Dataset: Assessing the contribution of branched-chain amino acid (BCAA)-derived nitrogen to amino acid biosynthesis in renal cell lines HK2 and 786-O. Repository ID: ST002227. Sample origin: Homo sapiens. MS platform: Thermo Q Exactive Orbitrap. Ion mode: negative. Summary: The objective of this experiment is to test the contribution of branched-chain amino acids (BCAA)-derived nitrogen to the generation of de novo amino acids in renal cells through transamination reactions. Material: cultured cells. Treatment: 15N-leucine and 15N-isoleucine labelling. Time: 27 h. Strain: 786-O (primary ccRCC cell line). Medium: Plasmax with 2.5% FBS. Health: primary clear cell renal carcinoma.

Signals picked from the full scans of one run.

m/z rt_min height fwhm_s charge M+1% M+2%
156.943 0.12 9.8e4 69 - - -
107.934 0.15 2.4e5 7 - - -
105.936 0.17 5.7e5 12 - - -
123.902 0.17 4.4e5 10 - - -
90.971 0.17 2.7e5 6 - - -
125.900 0.19 1.5e5 14 - - -
138.019 0.21 6.3e5 15 - - -
76.970 0.25 1.7e5 13 - - -
121.029 0.27 6.2e5 8 - - -
107.934 0.32 2.8e5 14 - - -
125.900 0.32 1.5e5 14 - - -
126.905 0.34 2.4e5 15 - - -
155.946 0.47 5.4e4 76 - - -
123.902 0.49 5.1e5 18 - - -
102.056 0.51 1.8e5 8 - - -
76.970 0.51 1.6e5 13 - - -
126.905 0.53 2.4e5 14 - - -
125.900 0.53 2.0e5 16 - - -
154.942 0.53 7.0e4 49 - - -
219.166 0.56 7.1e4 18 - - -
94.993 0.56 5.8e4 8 - - -
138.019 0.60 6.4e5 14 - - -
144.975 0.60 3.6e5 16 - - -
80.917 0.66 1.2e5 18 - - -
102.056 0.68 1.9e5 18 - - -
95.980 0.71 2.4e5 45 - - -
144.975 0.73 3.3e5 8 - - -
107.934 0.73 3.2e5 14 - - -
196.866 0.73 2.9e5 79 - - -
105.936 0.75 6.9e5 39 - - -
126.905 0.75 2.1e5 8 - - -
198.864 0.75 7.4e4 76 - - -
258.781 0.75 5.3e4 74 - - -
90.971 0.81 2.6e5 6 - - -
217.835 0.84 5.9e4 82 - - -
125.900 0.86 1.8e5 18 - - -
76.970 0.86 1.7e5 26 - - -
160.849 0.86 6.8e4 74 - - -
224.762 0.86 5.8e4 71 - - -
126.905 0.88 2.3e5 10 - - -
94.038 0.88 1.5e5 34 - - -
219.166 0.90 6.1e4 14 - - -
219.186 0.92 8.3e4 31 - - -
144.975 0.97 3.5e5 37 - - -
233.923 0.97 8.5e4 72 - - -
146.965 1.01 7.4e5 14 - - -
90.971 1.09 2.6e5 9 - - -
102.056 1.09 2.1e5 22 - - -
212.834 1.12 2.0e5 79 - - -
203.834 1.12 1.8e5 76 - - -
105.936 1.14 7.2e5 28 - - -
194.868 1.14 3.1e5 79 - - -
141.923 1.14 1.2e5 14 - - -
103.999 1.16 4.2e5 22 - - -
205.831 1.16 1.9e5 74 - - -
222.764 1.16 7.8e4 74 - - -
76.970 1.18 1.7e5 12 - - -
310.901 1.18 8.4e4 46 - - -
249.781 1.18 7.7e4 69 - - -
214.832 1.22 2.2e5 79 - - -
216.830 1.25 9.2e4 79 - - -
207.829 1.25 8.2e4 72 - - -
141.923 1.29 1.2e5 8 - - -
94.982 1.29 5.7e4 13 - - -
123.902 1.31 6.7e5 49 - - -
170.996 1.31 4.7e5 62 - - -
273.126 1.31 1.1e5 8 - - -
94.993 1.31 5.8e4 9 - - -
489.276 1.35 2.1e5 8 1 29 -
745.501 1.35 2.1e5 8 - - -
381.230 1.35 1.0e5 10 - - -
664.063 1.35 7.1e4 8 - - -
743.486 1.35 6.2e4 5 - - -
535.281 1.38 6.7e5 8 1 32 -
397.225 1.38 4.5e5 8 1 23 -
433.139 1.38 2.6e5 9 1 24 -
441.251 1.38 2.4e5 8 1 22 -
485.277 1.38 1.4e5 7 - - -
435.205 1.38 1.2e5 7 - - -
337.205 1.38 1.1e5 8 - - -
732.483 1.38 7.5e4 8 - - -
529.303 1.38 6.7e4 7 - - -
353.199 1.40 7.2e5 9 1 16 -
339.199 1.40 6.9e5 8 1 23 -
279.163 1.40 3.4e5 8 - - -
373.168 1.40 1.7e5 9 - - -
321.173 1.40 1.1e5 8 - - -
437.220 1.40 1.0e5 9 - - -
183.009 1.40 9.0e4 10 - - -
549.414 1.40 6.7e4 8 - - -
341.269 1.40 6.0e4 7 - - -
371.065 1.40 5.6e4 35 - - -
281.248 1.42 6.7e5 13 1 21 -
279.126 1.42 4.2e5 8 - - -
309.152 1.42 3.5e5 9 1 18 41
713.467 1.42 3.5e5 10 1 39 -
283.136 1.42 3.2e5 9 - - -
333.125 1.42 2.9e5 9 - - -
720.496 1.42 2.7e5 12 1 45 -
740.523 1.42 2.4e5 13 1 58 -
